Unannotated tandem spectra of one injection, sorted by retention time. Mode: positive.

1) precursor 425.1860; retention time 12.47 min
133.0857 | 1000 / 105.0664 | 719 / 203.1447 | 633 / 239.1494 | 583 / 425.1886 | 547 / 157.0824 | 518 / 127.1108 | 475 / 184.8904 | 432 / 129.9894 | 410 / 348.8405 | 410 / 185.0150 | 403 / 189.0164 | 403 / 200.8618 | 403 / 315.1387 | 374 / 115.9973 | 367 / 262.1815 | 367 / 301.1419 | 367 / 147.1160 | 338 / 149.0218 | 338 / 202.9369 | 324 / 287.8579 | 324 / 328.7821 | 324 / 151.9666 | 302 / 195.1236 | 295 / 131.9747 | 288 / 343.2129 | 288 / 305.7302 | 273 / 140.0636 | 259 / 257.1036 | 259 / 298.1385 | 259 / 141.0680 | 252 / 220.9382 | 252 / 232.7944 | 252 / 254.8750 | 252 / 315.1180 | 252 / 164.9955 | 245

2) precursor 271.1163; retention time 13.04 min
225.1082 | 1000 / 139.0502 | 622 / 213.0408 | 433 / 229.1953 | 433 / 140.0636 | 422 / 144.0825 | 411 / 213.8486 | 389 / 143.0705 | 378 / 118.9668 | 345 / 134.9996 | 333 / 157.0808 | 322 / 165.9793 | 322 / 130.9900 | 311 / 131.9272 | 300 / 146.9550 | 222 / 187.0672 | 222

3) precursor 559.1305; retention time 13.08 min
559.1315 | 1000 / 356.0704 | 142 / 223.0636 | 139 / 357.0678 | 109 / 355.0699 | 88 / 373.1007 | 82 / 224.0637 | 74 / 225.0585 | 55 / 281.0530 | 55 / 372.1012 | 40 / 207.0307 | 39 / 266.9986 | 39 / 299.0622 | 36 / 371.1004 | 33 / 282.0502 | 31 / 208.0312 | 30 / 358.0696 | 29 / 283.0464 | 28 / 301.0583 | 27 / 227.0417 | 23 / 287.0074 | 22 / 286.0069 | 20 / 268.0012 | 18 / 300.0645 | 17 / 209.0277 | 17 / 285.0084 | 16 / 129.9859 | 15 / 297.0838 | 14 / 226.0431 | 14 / 268.9976 | 14 / 359.0688 | 14 / 141.1136 | 13 / 269.9957 | 12 / 298.0806 | 11 / 430.1036 | 10 / 361.0209 | 9

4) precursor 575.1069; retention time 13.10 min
575.1056 | 1000 / 226.9528 | 429 / 158.9634 | 200 / 157.0812 | 155 / 205.1064 | 150 / 129.9851 | 139 / 133.0826 | 122 / 107.9640 | 116 / 306.8943 | 104 / 210.1143 | 99 / 259.9120 | 88 / 108.0831 | 79 / 134.0874 | 77 / 252.8750 | 77 / 293.0923 | 76 / 323.9178 | 76 / 441.2909 | 74 / 140.0685 | 73 / 303.8921 | 73 / 441.8148 | 73 / 112.0849 | 71 / 226.0413 | 71 / 262.9015 | 70 / 158.0885 | 67 / 135.0000 | 65 / 301.2169 | 62 / 206.1131 | 60 / 128.9514 | 59 / 282.8138 | 59 / 430.8933 | 59 / 460.2870 | 59 / 216.9225 | 57 / 350.2680 | 56 / 232.2403 | 54 / 290.1190 | 54 / 351.7460 | 54

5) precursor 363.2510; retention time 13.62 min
158.9637 | 1000 / 363.2490 | 688 / 226.9504 | 415 / 251.1243 | 411 / 184.8893 | 298 / 361.1479 | 151 / 138.9983 | 130 / 129.9842 | 83 / 254.8665 | 74 / 361.2686 | 64 / 141.1130 | 60 / 124.0819 | 59 / 147.0220 | 50 / 153.1001 | 50 / 191.0217 | 50 / 132.9838 | 49 / 180.1718 | 49 / 113.0911 | 48 / 246.1455 | 48 / 98.9845 | 45 / 105.0318 | 45 / 108.9852 | 45 / 185.0795 | 43 / 186.9090 | 43 / 305.2094 | 43 / 280.1343 | 41 / 310.1750 | 41 / 126.1341 | 39 / 252.8779 | 39 / 107.9648 | 38 / 258.9520 | 38 / 185.8898 | 36 / 151.0903 | 32 / 252.1386 | 29 / 99.0096 | 28 / 318.1479 | 24

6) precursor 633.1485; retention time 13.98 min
633.1497 | 1000 / 356.0702 | 234 / 355.0695 | 227 / 223.0636 | 206 / 357.0685 | 172 / 226.9514 | 128 / 372.1017 | 128 / 371.1013 | 123 / 373.1002 | 92 / 224.0653 | 92 / 281.0503 | 89 / 285.0099 | 73 / 299.0623 | 58 / 266.9988 | 57 / 225.0618 | 56 / 358.0678 | 54 / 283.0487 | 54 / 158.9640 | 53 / 300.0621 | 47 / 431.0881 | 46 / 282.0520 | 46 / 225.0430 | 40 / 268.9967 | 36 / 149.0437 | 36 / 286.0112 | 35 / 341.0180 | 34 / 297.0815 | 34 / 268.0002 | 34 / 446.1212 | 33 / 207.0327 | 32 / 429.0878 | 31 / 342.0195 | 30 / 298.0828 | 30 / 362.9251 | 29 / 359.0284 | 26 / 430.0897 | 26

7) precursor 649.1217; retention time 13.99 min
649.1224 | 1000 / 226.9513 | 308 / 158.9641 | 195 / 306.8916 | 96 / 242.9236 | 84 / 107.9645 | 65 / 362.9273 | 57 / 129.9866 | 43 / 647.5533 | 41 / 243.9406 | 40 / 133.0843 | 38 / 311.9281 | 38 / 308.8885 | 34 / 184.8861 | 33 / 301.2092 | 33 / 329.2389 | 29 / 430.9095 | 28 / 385.8922 | 26 / 135.0012 | 26 / 446.8120 | 26 / 363.2555 | 23 / 265.9594 | 22 / 305.9745 | 22 / 113.0951 | 22 / 128.9544 | 22 / 227.9540 | 21 / 357.2677 | 21 / 156.0381 | 20 / 310.9156 | 19 / 246.1050 | 19 / 250.2478 | 19 / 268.8547 | 19 / 216.9175 | 18 / 441.2971 | 18 / 647.4790 | 17 / 203.9416 | 17

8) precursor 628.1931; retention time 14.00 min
355.0692 | 1000 / 223.0630 | 711 / 371.1007 | 568 / 356.0707 | 385 / 281.0507 | 338 / 299.0620 | 280 / 357.0671 | 264 / 266.9989 | 255 / 285.0085 | 210 / 372.1010 | 200 / 297.0817 | 186 / 341.0184 | 171 / 429.0881 | 135 / 224.0636 | 128 / 225.0426 | 122 / 207.0315 | 115 / 373.0986 | 107 / 149.0437 | 107 / 282.0504 | 94 / 359.0279 | 91 / 445.1209 | 82 / 225.0597 | 77 / 430.0881 | 62 / 300.0632 | 57 / 268.9956 | 51 / 226.9513 | 51 / 286.0103 | 49 / 343.0152 | 47 / 267.9991 | 45 / 301.0601 | 44 / 147.0650 | 39 / 342.0183 | 39 / 431.0866 | 38 / 226.0431 | 35 / 298.0826 | 35 / 446.1189 | 34

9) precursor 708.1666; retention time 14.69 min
708.1693 | 1000 / 357.0681 | 447 / 355.0693 | 337 / 223.0629 | 278 / 356.0708 | 263 / 373.0988 | 255 / 371.1011 | 204 / 281.0514 | 178 / 372.1018 | 175 / 358.0683 | 152 / 343.0148 | 144 / 431.0873 | 142 / 283.0490 | 129 / 224.0637 | 116 / 282.0518 | 112 / 299.0635 | 109 / 225.0619 | 107 / 447.1188 | 101 / 341.0177 | 96 / 266.9982 | 94 / 300.0623 | 85 / 301.0588 | 84 / 297.0824 | 83 / 430.0909 | 82 / 361.0263 | 78 / 268.9951 | 74 / 374.0986 | 66 / 429.0876 | 66 / 342.0189 | 65 / 432.0860 | 61 / 226.9512 | 58 / 344.0175 | 55 / 285.0099 | 54 / 149.0445 | 53 / 359.0281 | 52 / 267.9989 | 46

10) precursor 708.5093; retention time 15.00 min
663.4528 | 1000 / 607.3900 | 860 / 551.3275 | 804 / 495.2660 | 793 / 664.4576 | 462 / 608.3947 | 444 / 552.3336 | 325 / 496.2686 | 292 / 708.5124 | 233 / 439.2014 | 188 / 226.9512 | 162 / 440.2051 | 108 / 609.3972 | 91 / 665.4595 | 85 / 553.3367 | 72 / 283.2624 | 61 / 158.9642 | 46 / 704.4131 | 43 / 497.2746 | 35 / 383.1380 | 31 / 311.2918 | 28 / 687.4696 | 28 / 362.9337 | 25 / 271.1162 | 24 / 205.1058 | 24 / 552.3823 | 24 / 368.9026 | 22 / 551.3868 | 22 / 705.4075 | 22

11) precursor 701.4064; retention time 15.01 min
226.9509 | 1000 / 701.4097 | 935 / 362.9262 | 311 / 158.9632 | 233 / 430.9132 | 161 / 294.9388 | 76 / 227.9553 | 67 / 563.4670 | 53 / 311.2950 | 36 / 498.9053 | 36 / 495.2654 | 36 / 363.9302 | 30 / 563.5074 | 24 / 312.2977 | 23 / 225.0582 | 22 / 283.2646 | 22 / 133.0850 | 21 / 432.9171 | 20

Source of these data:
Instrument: impact
Run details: run type: blank
Data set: Xenorhabdus Photorhabdus GoetheUni
